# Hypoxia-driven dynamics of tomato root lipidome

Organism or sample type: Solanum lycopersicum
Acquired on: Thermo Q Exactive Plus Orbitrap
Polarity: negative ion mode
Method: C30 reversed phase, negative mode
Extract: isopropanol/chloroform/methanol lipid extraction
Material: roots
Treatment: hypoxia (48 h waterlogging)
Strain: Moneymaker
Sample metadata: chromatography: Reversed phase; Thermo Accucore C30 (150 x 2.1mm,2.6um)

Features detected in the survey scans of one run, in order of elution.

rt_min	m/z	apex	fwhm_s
14.63	893.5616	5.6e4	12
14.65	113.9875	4.2e5	11
14.65	112.9802	1.5e5	11
14.65	121.0281	1.1e5	3
14.65	113.0220	1.1e5	3
14.65	788.5491	6.3e4	7
14.67	113.9248	1.1e5	5
14.67	147.9201	6.7e4	16
14.69	112.9458	1.3e5	10
14.71	433.6653	7.3e4	6
14.72	146.9224	1.3e5	8
14.72	433.0801	7.7e4	12
14.73	436.3784	1.4e5	11
14.74	867.7447	8.4e4	7
14.75	113.0227	1.5e5	8
14.75	549.3682	1.5e5	18
14.75	112.9805	1.4e5	8
14.75	389.3770	1.3e5	9
14.75	533.2943	1.2e5	11
14.75	578.2915	1.2e5	10
14.75	433.6594	9.1e4	4
14.75	129.0544	8.7e4	149
14.75	391.3562	7.4e4	12
14.76	868.7489	5.7e4	7
14.79	147.9201	7.1e4	34
14.79	433.0717	5.8e4	6
14.79	112.9802	1.5e5	10
14.79	113.0239	1.2e5	2
14.82	112.9449	1.5e5	8
14.83	989.6423	1.6e5	13
14.86	117.9350	2.9e5	7
14.86	594.3544	9.8e4	11
14.86	814.5524	5.8e4	9
14.86	342.8550	5.6e4	14
14.88	112.9808	1.6e5	9
14.88	690.5081	1.2e5	9
14.89	113.9248	2.1e5	8
14.90	112.9461	1.3e5	4
14.91	812.5452	3.4e5	9
14.91	593.3517	2.4e5	11
